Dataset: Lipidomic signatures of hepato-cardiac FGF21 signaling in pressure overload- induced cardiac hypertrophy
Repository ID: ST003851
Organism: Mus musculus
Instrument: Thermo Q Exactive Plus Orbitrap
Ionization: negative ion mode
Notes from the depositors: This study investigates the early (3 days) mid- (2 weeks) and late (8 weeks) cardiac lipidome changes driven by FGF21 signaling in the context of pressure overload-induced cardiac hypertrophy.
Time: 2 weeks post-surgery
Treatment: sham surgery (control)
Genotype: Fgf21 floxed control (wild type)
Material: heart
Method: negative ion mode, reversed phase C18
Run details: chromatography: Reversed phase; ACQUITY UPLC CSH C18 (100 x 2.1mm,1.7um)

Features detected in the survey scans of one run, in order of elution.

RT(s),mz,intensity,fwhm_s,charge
382,206.972,2.9e5,8,-
382,180.972,2.8e5,8,-
382,187.977,2.7e5,10,-
382,797.535,2.5e5,8,-
382,178.977,2.1e5,10,-
382,241.010,1.9e5,40,-
382,778.539,1.7e5,4,-
382,868.555,1.3e5,7,-
382,176.997,1.2e5,8,-
382,223.019,1.2e5,6,-
382,194.923,1.1e5,8,-
382,333.019,1.1e5,39,-
382,156.894,1.1e5,8,-
382,365.025,8.7e4,34,-
382,443.016,6.7e4,11,-
383,846.566,1.1e5,8,-
384,687.534,2.1e5,12,1
385,201.940,1.1e5,14,-
385,255.026,7.7e4,41,-
386,918.548,1.8e5,20,-
386,867.551,2.9e5,13,-
386,204.939,2.0e5,10,-
387,790.510,3.3e5,5,-
387,834.568,1.9e5,14,-
387,173.925,1.7e5,11,-
388,849.747,2.1e5,6,-
388,808.552,1.5e5,10,-
388,198.941,1.3e5,11,-
388,202.939,1.2e5,24,-
389,998.491,2.3e5,13,-
389,162.892,2.2e5,7,-
389,733.483,2.1e5,6,-
389,851.375,1.6e5,5,-
389,687.545,1.3e5,9,-
390,918.444,2.8e5,10,-
390,383.016,1.2e5,5,-
390,161.893,9.7e4,24,-
390,799.535,9.6e4,7,-
391,792.524,2.3e5,4,-
391,792.546,2.2e5,4,-
391,842.529,1.6e5,8,-
391,515.015,1.3e5,4,-
391,838.435,1.7e5,4,-
391,204.989,7.8e4,10,-
392,425.006,8.7e4,4,-
392,653.045,7.7e4,6,-
393,547.022,1.3e5,6,-
393,809.519,1.1e5,6,-
393,583.040,8.7e4,3,-
393,216.992,8.5e4,23,-
393,716.504,1.4e5,9,-
393,353.025,1.2e5,9,-
393,531.027,9.5e4,9,-
393,615.046,9.2e4,25,-
393,397.031,8.9e4,25,-
393,509.025,7.9e4,25,-
393,483.046,6.9e4,22,-
393,597.056,6.4e4,14,-
394,798.530,1.8e5,7,-
394,732.498,1.8e5,6,-
394,800.524,1.4e5,12,-
394,919.552,1.2e5,2,-
394,800.545,1.0e5,2,-
394,331.023,9.6e4,5,-
394,339.200,7.4e4,7,-
394,627.046,7.0e4,7,-
395,222.999,1.3e5,25,-
395,176.997,9.9e4,2,-
395,792.548,8.6e4,9,-
395,579.065,7.9e4,5,-
395,190.887,7.7e4,12,-
395,321.018,6.6e4,13,-
395,245.003,6.4e4,6,-
395,387.027,1.3e5,20,-
395,180.988,9.2e4,24,-
395,365.005,7.7e4,15,-
395,353.005,7.7e4,20,-
395,527.015,7.7e4,17,-
395,485.025,7.0e4,10,-
395,471.009,6.7e4,18,-
396,822.568,2.0e5,12,-
396,333.018,1.0e5,8,-
396,401.006,8.2e4,5,-
396,643.041,7.8e4,20,-
396,625.050,7.4e4,9,-
396,860.580,7.2e4,7,-
396,205.009,7.2e4,21,-
396,399.011,6.6e4,4,-
396,864.578,6.5e4,11,-
396,673.051,6.5e4,4,-
396,457.032,6.3e4,5,-
396,319.002,1.3e5,5,-
396,250.995,1.2e5,6,-
396,162.998,8.2e4,25,-
396,389.006,7.9e4,14,-
396,185.002,7.8e4,16,-
396,281.006,7.5e4,9,-
396,257.005,7.5e4,7,-
396,369.036,7.4e4,20,-
396,575.053,7.1e4,20,-
396,298.996,6.4e4,6,-
396,786.566,6.3e4,6,-
397,259.001,1.5e5,21,-
397,200.997,1.4e5,23,-
397,351.009,1.1e5,18,-
397,469.030,1.1e5,22,-
397,365.025,9.2e4,19,-
397,164.894,9.1e4,12,-
397,539.035,8.3e4,15,-
397,491.034,8.2e4,19,-
397,206.988,8.1e4,25,-
397,180.991,7.7e4,25,-
397,335.014,7.5e4,14,-
397,651.028,6.7e4,16,-
397,269.006,6.5e4,11,-
397,289.012,6.4e4,12,-
398,815.565,2.4e5,16,-
398,816.555,1.8e5,10,-
398,778.539,1.4e5,7,-
398,273.017,1.3e5,12,-
398,823.569,9.6e4,9,-
398,427.021,9.2e4,22,-
398,661.032,8.3e4,7,-
398,206.942,7.9e4,4,-
398,399.027,7.7e4,22,-
398,255.026,7.1e4,15,-
398,391.002,7.0e4,25,-
398,409.031,6.8e4,7,-
398,199.002,6.7e4,13,-
398,565.012,6.5e4,9,-
398,241.010,1.4e5,21,-
398,323.014,1.2e5,20,-
398,156.894,1.1e5,16,-
398,720.499,1.0e5,13,-
398,293.176,8.9e4,26,-
398,633.037,7.9e4,17,-
398,336.994,7.5e4,18,-
398,347.014,6.7e4,14,-
398,377.025,6.6e4,14,-
399,291.007,1.4e5,19,-
399,816.536,1.2e5,5,-
399,561.037,1.1e5,18,-
399,944.564,1.0e5,9,-
399,419.033,9.9e4,18,-
399,543.047,9.0e4,23,-
399,220.887,7.9e4,5,-
399,223.002,6.3e4,9,-
400,1025.507,2.7e5,9,1
400,991.557,1.0e5,9,-
400,838.561,9.8e4,18,1
400,541.031,9.0e4,15,-
400,339.009,8.9e4,26,-
400,817.559,8.6e4,10,-
400,249.016,8.5e4,18,-
400,487.021,8.3e4,29,-
400,300.992,8.0e4,22,-
400,267.006,7.9e4,23,-
400,569.025,7.1e4,27,-
400,303.008,6.7e4,20,-
400,523.040,6.7e4,14,-
401,337.030,1.1e5,8,-
401,447.028,9.0e4,28,-
401,866.548,8.5e4,9,-
401,223.019,7.6e4,17,-
401,224.998,6.8e4,15,-
401,332.999,6.4e4,19,-
401,305.023,1.0e5,12,-
401,333.019,9.3e4,9,-
401,437.023,8.9e4,8,-
401,760.558,7.7e4,10,-
401,839.544,7.1e4,14,-
401,344.998,6.8e4,7,-
401,477.018,6.7e4,15,-
401,467.014,6.3e4,14,-
402,1024.509,1.5e5,9,-
402,341.004,1.4e5,18,-
402,247.000,1.3e5,20,-
402,340.860,1.0e5,10,-
402,417.018,9.4e4,17,-
402,206.972,8.6e4,16,-
402,483.009,7.8e4,20,-
402,413.006,7.6e4,21,-
402,238.995,7.4e4,25,-
402,173.925,1.6e5,9,-
402,990.554,1.4e5,11,-
402,152.996,1.3e5,19,-
402,226.994,1.3e5,19,-
402,187.977,1.2e5,10,-
402,229.009,1.1e5,22,-
402,214.993,1.0e5,27,-
402,183.006,8.4e4,19,-
402,164.996,8.1e4,13,-
402,297.017,7.1e4,16,-
402,515.052,7.0e4,14,-
402,271.001,6.9e4,13,-
403,341.858,1.5e5,12,-
403,451.039,1.0e5,21,-
403,192.988,9.3e4,21,-
403,245.004,8.6e4,12,-
403,611.034,8.3e4,22,-
403,358.996,7.3e4,22,-
403,1027.510,6.5e4,7,-
403,719.054,6.4e4,7,-
403,617.025,6.3e4,7,-
404,342.856,1.8e5,11,-
404,202.993,1.0e5,24,-
404,479.034,8.7e4,21,-
404,529.031,8.5e4,25,-
404,257.005,7.7e4,17,-
404,176.997,7.1e4,19,-
404,874.561,1.5e5,23,-
404,283.001,1.3e5,20,-
404,405.017,1.1e5,13,-
404,415.022,1.0e5,25,-
404,190.993,7.5e4,6,-
404,670.483,7.4e4,6,-
404,182.986,6.7e4,18,-
404,315.008,6.7e4,23,-
404,675.047,6.3e4,15,-
404,284.998,6.3e4,16,-
405,750.510,1.2e5,8,1
405,212.997,1.1e5,6,-
405,197.002,1.0e5,27,-
405,186.998,9.7e4,27,-
405,212.910,8.6e4,5,-
405,230.988,8.4e4,15,-
405,276.992,7.8e4,17,-
405,307.002,7.6e4,8,-
405,287.013,6.9e4,14,-
405,331.003,6.7e4,19,-
405,236.979,6.5e4,13,-
406,160.973,1.4e5,17,-
406,836.580,1.0e5,16,-
406,209.004,1.0e5,16,-
406,443.016,7.9e4,25,-
406,567.028,7.4e4,20,-
406,589.032,7.0e4,19,-
406,220.887,1.0e5,8,-
406,773.534,1.0e5,10,-
406,659.514,8.3e4,6,-
407,218.988,1.4e5,32,-
407,308.998,7.4e4,8,-
407,403.022,7.4e4,26,-
407,521.044,6.4e4,16,-
408,258.901,1.6e5,7,-
408,772.530,1.3e5,5,-
408,200.118,1.0e5,20,-
408,367.004,7.6e4,25,-
408,187.106,6.9e4,20,-
408,571.041,6.5e4,14,-
409,844.551,3.1e5,14,1
409,311.169,1.4e5,13,-
409,201.858,1.3e5,8,-
409,930.461,1.2e5,5,-
409,814.541,1.1e5,14,1
409,495.029,8.9e4,15,-
409,944.476,8.7e4,5,-
409,202.996,8.5e4,10,-
409,331.023,8.0e4,14,-
409,807.539,7.0e4,10,-
409,792.547,6.5e4,10,-
409,904.445,6.4e4,5,-
410,873.551,1.4e5,6,-
410,856.512,1.2e5,6,1
410,235.003,9.8e4,15,-
410,832.424,8.3e4,9,-
410,890.466,1.3e5,7,1
410,171.019,8.4e4,23,-
411,992.461,1.8e5,6,1
411,325.185,1.7e5,17,-
411,411.010,7.8e4,14,-
411,453.019,7.4e4,23,-
411,435.008,6.5e4,19,-
411,170.990,6.3e4,12,-
412,859.445,1.4e5,6,-
412,932.462,1.2e5,6,-
412,812.574,9.5e4,9,-
412,413.026,8.5e4,16,-
412,295.001,8.1e4,23,-
412,363.010,8.0e4,3,-
412,245.004,7.1e4,5,-
412,581.044,6.7e4,23,-
412,657.040,6.6e4,7,-
412,220.984,7.2e4,22,-
412,274.996,6.9e4,24,-
412,613.013,6.6e4,5,-
412,639.029,6.5e4,20,-
413,187.941,1.7e5,7,-
413,349.014,1.2e5,11,-
413,563.017,6.6e4,13,-
413,252.994,7.6e4,11,-
413,248.999,7.3e4,22,-
413,511.021,6.5e4,11,-
414,791.708,1.4e5,9,-
414,445.032,8.3e4,15,-
414,212.997,7.9e4,9,-
414,395.035,7.5e4,11,-
414,677.045,7.2e4,8,-
415,861.443,1.4e5,9,-
415,371.016,1.2e5,6,-
415,363.029,9.7e4,7,-
415,169.086,7.5e4,12,-
415,637.033,6.8e4,11,-
415,790.702,1.3e5,9,-
415,152.996,1.1e5,7,-
415,262.995,9.8e4,25,-
415,429.037,8.2e4,5,-
415,569.045,7.5e4,13,-
415,421.013,7.4e4,22,-
415,647.053,6.7e4,11,-
415,190.993,6.6e4,5,-
416,976.491,1.3e5,6,-
416,463.023,1.1e5,19,-
416,493.013,8.7e4,12,-
416,597.056,7.8e4,7,-
417,860.440,3.2e5,13,-
417,780.518,2.2e5,8,1
417,249.019,1.1e5,4,-
417,455.015,1.1e5,4,-
417,467.034,6.9e4,6,-
417,860.546,2.4e5,10,-
417,796.529,1.6e5,7,-
417,481.013,1.2e5,10,-
417,285.001,1.1e5,5,-
417,577.032,8.3e4,9,-
418,940.538,1.6e5,6,-
418,559.042,1.2e5,10,-
418,519.027,9.1e4,27,-
418,555.029,8.5e4,16,-
419,975.490,2.1e5,10,-
419,830.497,1.6e5,12,-
419,399.010,7.8e4,15,-
420,381.020,1.0e5,20,-
420,233.154,1.0e5,30,-
421,267.010,1.4e5,8,-
421,761.817,1.4e5,11,-
422,910.439,2.1e5,16,-
422,763.199,1.6e5,11,-
422,806.535,2.8e5,10,1
422,921.461,2.1e5,6,-
422,587.036,1.3e5,15,-
422,453.019,8.5e4,4,-
423,220.887,1.1e5,6,-
424,623.054,1.0e5,5,-
425,849.548,3.2e5,11,-
425,787.570,1.4e5,9,-
426,792.555,2.6e5,7,1
426,804.520,1.1e5,4,-
426,455.014,1.4e5,3,-
426,197.002,9.6e4,9,-
427,786.567,2.6e5,9,-
427,580.495,2.4e5,6,1
427,258.901,1.2e5,5,-
427,383.016,1.1e5,9,-
427,641.045,9.2e4,4,-
427,204.940,7.4e4,5,-
428,818.535,3.5e5,12,1
428,201.858,9.1e4,5,-
428,515.052,9.0e4,5,-
428,353.025,8.4e4,5,-
428,633.038,7.7e4,5,-
428,238.994,6.5e4,6,-
429,820.423,1.8e5,5,-
429,821.427,1.5e5,5,-
429,367.004,1.5e5,4,-
429,1001.507,1.3e5,5,-
429,437.024,1.2e5,6,-
429,339.200,1.1e5,7,-
429,262.995,1.0e5,8,-
429,235.003,9.9e4,18,-
429,501.037,9.9e4,5,-
429,846.440,9.2e4,5,-
429,209.004,8.0e4,8,-
429,200.118,7.3e4,5,-
429,547.022,6.6e4,5,-
429,966.554,1.4e5,5,-
429,371.016,1.1e5,6,-
429,363.030,1.1e5,8,-
429,323.014,9.4e4,5,-
429,463.023,9.3e4,31,-
429,212.997,8.2e4,9,-
429,479.034,7.8e4,3,-
429,473.283,7.7e4,5,-
430,351.009,9.4e4,5,-
430,431.016,9.0e4,5,-
430,525.039,9.0e4,4,-
430,573.020,7.4e4,5,-
431,159.978,1.6e5,51,-
431,299.015,8.2e4,15,-
431,415.022,7.6e4,8,-
432,744.565,1.8e5,7,-
432,936.455,1.8e5,9,-
432,215.013,1.0e5,8,-
432,513.019,9.9e4,20,-
432,162.892,7.7e4,4,-
432,305.023,7.6e4,8,-
432,317.007,1.1e5,9,-
432,723.509,1.0e5,10,-
432,433.012,8.1e4,8,-
432,259.001,7.8e4,8,-
